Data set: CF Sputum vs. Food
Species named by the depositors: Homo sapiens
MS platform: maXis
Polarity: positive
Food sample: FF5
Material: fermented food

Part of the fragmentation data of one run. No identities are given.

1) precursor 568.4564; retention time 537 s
strong (>30%): 264.267 298.313 299.312 568.454
medium (5-30%): 130.085 166.103 170.090 207.141 252.267 265.272 271.272 282.280 286.317 287.302 288.290 293.205 297.162 300.317 307.218 313.279 346.343 548.407

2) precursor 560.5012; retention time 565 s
strong (>30%): 560.503
medium (5-30%): 284.294
weak (<5%): 89.106 179.096 194.109 199.145 211.168 227.102 247.201 265.265 287.188 321.249 347.291 393.194 433.387 482.174 489.271 511.408 544.755 558.175 558.419 558.496

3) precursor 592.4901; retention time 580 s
strong (>30%): 184.074 298.309 411.385 592.484
medium (5-30%): 104.105 106.052 117.093 121.062 121.106 135.118 142.094 155.011 182.090 240.118 258.109 265.266 279.186 299.314 308.288 450.325 483.536 537.442

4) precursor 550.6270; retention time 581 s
strong (>30%): 550.628
medium (5-30%): 104.110 107.086 139.110 159.986 256.260 270.281 276.201 299.305 301.189 311.295 317.253 318.252 394.029 411.382 411.413 464.529 508.546 509.373 511.556 532.721 534.556

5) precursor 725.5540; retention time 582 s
strong (>30%): 184.073 666.489 725.558
medium (5-30%): 98.053 125.000 146.982 164.988 184.100 185.077 189.117 190.059 203.174 227.197 419.272 482.524 542.487 543.490 668.493 669.445 669.498 722.681 722.761

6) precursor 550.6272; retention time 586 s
strong (>30%): 550.628
medium (5-30%): 109.064 133.083 151.150 160.089 165.115 169.067 199.151 264.265 266.282 268.297 270.282 272.147 282.270 298.346 310.127 311.291 348.314 491.353 508.537 510.608 548.673

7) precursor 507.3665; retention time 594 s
strong (>30%): 47.944 77.038 184.068 254.285 255.285 256.262 257.266 258.282 270.316 282.317 284.296 286.308 290.688 394.441 492.552 507.367
medium (5-30%): 97.062 124.089 265.213 313.275 471.980 493.565

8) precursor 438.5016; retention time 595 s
strong (>30%): 438.501
medium (5-30%): 91.055 96.997 105.069 109.097 111.118 126.065 141.013 146.100 149.097 149.129 155.138 171.190 180.132 221.100 242.284 298.285 340.323 360.279 387.358 405.380 410.169

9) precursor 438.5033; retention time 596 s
strong (>30%): 438.505
medium (5-30%): 85.028 95.084 148.051 165.169 167.001 211.110 213.180 224.111 240.292 294.317 295.319 390.393 394.337 403.174 423.428 436.353 436.392
weak (<5%): 243.291 287.315 341.158 399.200

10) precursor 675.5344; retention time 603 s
strong (>30%): 184.073
medium (5-30%): 149.131 185.076 322.324 338.343
weak (<5%): 482.528

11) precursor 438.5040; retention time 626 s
strong (>30%): 438.506
medium (5-30%): 214.256 270.319 284.312 410.230 436.331
weak (<5%): 85.101 94.073 97.101 105.072 112.087 145.069 147.128 151.109 174.088 194.187 227.202 240.275 242.247 242.283 313.301 353.229

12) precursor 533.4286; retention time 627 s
strong (>30%): 95.084 97.101 119.967 148.085 149.102 163.147 177.112 207.115 213.108 263.259 264.272 282.281 284.295 288.169 335.218 372.846 407.388 487.405 491.379 496.403 531.423 533.428

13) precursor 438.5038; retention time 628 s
strong (>30%): 438.503
medium (5-30%): 113.027 123.113 214.250
weak (<5%): 93.077 97.062 182.087 195.177 243.257 244.275 246.988 256.268 261.185 271.183 284.308 298.278 333.230 334.352 340.145 393.324 417.959 434.986

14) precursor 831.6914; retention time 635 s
strong (>30%): 184.073
medium (5-30%): 146.986 184.010 185.073 185.113 636.627 647.497 648.506 650.606 670.626 772.490 829.647
weak (<5%): 78.888 86.096 265.276 268.011 300.292 438.492 565.568 652.618 771.495 773.496

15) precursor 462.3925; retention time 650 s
strong (>30%): 462.392
medium (5-30%): 123.132 124.088 132.882 138.099 149.093 202.142 214.264 221.151 227.127 242.188 242.284 292.168 295.316 320.284 358.377 369.316 395.160 414.331 420.346 421.347 445.434

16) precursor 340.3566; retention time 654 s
strong (>30%): 340.361
medium (5-30%): 85.064 88.082 95.047 101.072 102.094 103.040 109.066 109.101 114.126 121.102 125.005 128.063 131.043 156.135 157.077 159.130 216.092 240.226 270.277 296.296 303.234

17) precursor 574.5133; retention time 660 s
strong (>30%): 363.173 574.517
medium (5-30%): 111.074 119.086 121.064 124.084 131.091 178.112 277.239 291.231 307.113 321.825 413.362 420.225 464.446 475.298 532.401 571.367 571.471 571.554 572.453 572.493

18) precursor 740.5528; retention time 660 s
strong (>30%): 738.545
medium (5-30%): 184.071 597.477 601.516 602.525 603.532 684.519 738.647 740.552
weak (<5%): 119.089 247.138 249.139 599.509

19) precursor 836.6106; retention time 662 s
strong (>30%): 184.073
medium (5-30%): 125.000 164.009 184.113 203.165 222.115 227.201 227.222 241.097 247.178 251.277 263.080 518.490 525.246 536.559 650.499 757.428 818.517 823.706 832.591 834.595 836.620

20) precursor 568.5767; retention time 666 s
strong (>30%): 311.293 568.581
medium (5-30%): 46.914 95.085 101.071 121.100 151.119 209.231 264.268 270.274 280.210 282.280 282.318 283.286 284.295 310.306 328.320 362.301 385.171 446.365 566.438 566.559

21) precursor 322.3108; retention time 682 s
strong (>30%): 322.311
medium (5-30%): 97.053 110.059 111.068 129.071 131.080 136.089 140.082 149.073 163.111 182.071 186.937 191.140 198.092 208.166 227.177 248.202 249.893 275.238 280.300 293.225 320.327

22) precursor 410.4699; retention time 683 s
strong (>30%): 184.072 410.473
medium (5-30%): 100.083 111.114 113.063 120.085 121.100 122.106 125.001 125.109 133.065 155.108 214.251 214.899 219.172 246.164 252.274 264.272 354.204 362.100 408.327 408.355

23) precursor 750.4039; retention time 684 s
strong (>30%): 184.073 709.380 710.385 711.378
medium (5-30%): 483.518 712.380
weak (<5%): 85.908 101.104 310.309 437.792 439.399 747.492 748.663

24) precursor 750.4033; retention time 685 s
strong (>30%): 184.073 709.379 710.381 711.377
medium (5-30%): 102.067 130.164 158.108 164.006 185.076 264.323 498.591 610.520 710.474 712.380
weak (<5%): 214.138 228.202 255.237 387.283 398.302 470.856 606.542 710.528

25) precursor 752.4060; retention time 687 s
strong (>30%): 184.072 709.380 710.385 711.378
medium (5-30%): 79.053 86.096 120.966 133.089 301.172 320.237 358.199 611.524 709.507 710.452 712.380 713.385
weak (<5%): 113.128 164.009 227.129 256.172 427.350 592.220

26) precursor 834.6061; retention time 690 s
strong (>30%): 184.074
medium (5-30%): 146.979 163.109 173.077 184.138 205.100 228.207 239.098 263.252 342.026 357.073 392.230 398.737 499.518 503.106 543.453 653.557 687.882 776.586 783.401 832.635 834.596

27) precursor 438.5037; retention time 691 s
strong (>30%): 438.505
medium (5-30%): 85.063 85.099 95.080 101.068 108.059 118.046 121.062 121.097 132.099 171.118 177.122 207.209 243.294 268.304 285.227 327.047 350.217 407.469 415.205 422.221 436.401

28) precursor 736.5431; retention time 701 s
strong (>30%): 184.074
medium (5-30%): 72.978 86.094 87.099 113.063 149.141 164.007 184.116 185.077 199.129 221.148 309.295 496.336 543.049 591.526 592.534 598.477 599.506 664.497 734.556 734.566 734.589

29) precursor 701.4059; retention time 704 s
strong (>30%): 184.071 339.287 701.402
medium (5-30%): 111.122 123.080 124.090 133.106 140.141 153.092 155.172 278.219 315.230 340.305 397.263 561.526 562.527 563.534 604.558 606.547 607.387 645.599 682.584

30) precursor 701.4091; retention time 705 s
strong (>30%): 184.074 701.406
medium (5-30%): 147.111 149.170 155.200 184.110 256.258 265.247 317.214 341.077 370.347 421.233 438.317 499.316 561.529 562.539 605.551 606.547 663.443 692.982 698.624 699.605

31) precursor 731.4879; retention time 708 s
strong (>30%): 184.072 686.436 687.440 688.443
medium (5-30%): 587.560 591.531 592.532 685.428 689.444
weak (<5%): 185.075 551.326 687.559 704.464

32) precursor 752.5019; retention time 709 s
strong (>30%): 184.074 495.270 551.330 607.390 663.452 664.459 709.383 710.383
medium (5-30%): 86.093 94.065 185.078 186.079 518.246 552.323 608.393 608.426 609.402 613.553 665.461 685.435 711.377 713.388

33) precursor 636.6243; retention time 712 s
strong (>30%): 264.266 265.273 282.278
medium (5-30%): 81.066 91.051 112.076 123.116 126.098 155.076 175.151 199.035 239.079 254.279 261.181 262.246 281.265 296.262 465.411 479.335 530.493 542.501 634.699

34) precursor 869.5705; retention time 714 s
strong (>30%): 165.117 207.126 208.145
medium (5-30%): 83.887 124.088 132.925 150.065 164.098 167.102 171.188 184.075 203.105 203.129 205.106 205.114 206.099 206.127 208.111 209.105 247.053 435.292 593.836

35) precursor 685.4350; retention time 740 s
strong (>30%): 685.434
medium (5-30%): 147.080 169.192 173.082 184.075 203.143 233.030 254.257 264.266 265.223 265.284 329.251 339.288 349.822 399.252 497.273 521.460 523.472 543.485 552.332 631.527 675.487

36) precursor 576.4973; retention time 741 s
strong (>30%): 576.493
medium (5-30%): 91.053 97.101 109.101 137.134 145.107 151.150 213.183 219.210 247.201 283.317 296.341 310.305 338.337 349.309 513.489 527.478 531.421 551.452 561.534 573.453 574.476

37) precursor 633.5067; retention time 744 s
strong (>30%): 264.268 631.490 633.503
medium (5-30%): 124.086 125.068 146.979 175.154 179.109 195.099 197.134 231.134 237.157 239.178 282.286 286.306 319.230 321.203 350.306 403.390 457.415 565.313 618.626

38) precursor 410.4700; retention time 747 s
strong (>30%): 410.471
medium (5-30%): 93.073 95.086 117.073 150.135 153.131 172.113 173.134 174.124 193.215 207.171 208.105 209.133 214.249 221.198 264.760 329.293 361.302 372.373 392.299 403.006 408.327

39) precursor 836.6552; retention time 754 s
strong (>30%): 184.073 836.658
medium (5-30%): 133.085 249.104 283.025 292.987 312.305 356.118 363.323 383.285 408.246 443.284 463.266 474.163 503.112 524.395 569.323 580.178 774.510 780.602 799.801 834.604

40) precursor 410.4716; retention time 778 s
strong (>30%): 410.471
medium (5-30%): 86.107 95.084 123.085 124.084 124.998 158.155 172.114 184.072 184.990 185.085 186.184 186.220 212.116 213.113 242.141 264.258 269.147 314.292 329.322 366.147 372.231

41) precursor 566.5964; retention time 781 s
strong (>30%): 264.268 265.274 282.279
medium (5-30%): 81.070 95.088 111.120 146.086 207.163 252.268 270.316 277.259 287.238 292.298 298.296 310.302 311.297 331.266 518.521 522.523 522.562 548.549 564.604

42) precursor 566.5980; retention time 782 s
strong (>30%): 264.270 265.270 298.312
medium (5-30%): 144.088 149.130 179.104 193.124 230.292 268.161 282.279 282.314 285.304 297.279 327.197 432.407 503.478 510.556 520.585 522.561 524.300 564.509 564.608

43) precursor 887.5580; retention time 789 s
strong (>30%): 184.073 283.019 605.541 627.532
medium (5-30%): 77.050 86.098 124.084 155.014 185.082 223.251 248.151 267.909 268.274 339.079 341.303 566.163 628.545 629.560 785.535 830.554 884.525 887.558

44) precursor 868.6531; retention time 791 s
strong (>30%): 184.074 810.603
medium (5-30%): 115.112 120.962 171.144 207.998 520.520 607.558 803.541 806.567 807.577 808.572 811.605 864.687 866.690
weak (<5%): 155.979 173.152 327.341 591.540 701.707 785.497 806.578

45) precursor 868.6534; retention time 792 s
strong (>30%): 184.073 810.598 811.604
medium (5-30%): 97.101 129.069 136.086 146.979 174.221 185.078 207.997 261.137 330.203 342.315 377.107 418.797 486.246 543.419 605.543 807.576 808.577 809.585 812.643

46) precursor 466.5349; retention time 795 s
strong (>30%): 466.536
medium (5-30%): 95.084 140.077 144.101 153.036 166.062 184.077 195.035 195.985 210.049 227.231 233.923 242.286 247.113 264.275 266.847 270.143 326.799 339.171 393.230 453.343 461.399

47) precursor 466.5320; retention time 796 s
strong (>30%): 466.535
medium (5-30%): 86.100 124.999 175.022 179.916 182.031 184.075 203.053 208.045 211.024 223.082 243.034 251.085 254.064 258.007 260.016 304.066 319.154 327.227 353.722 367.347 464.509
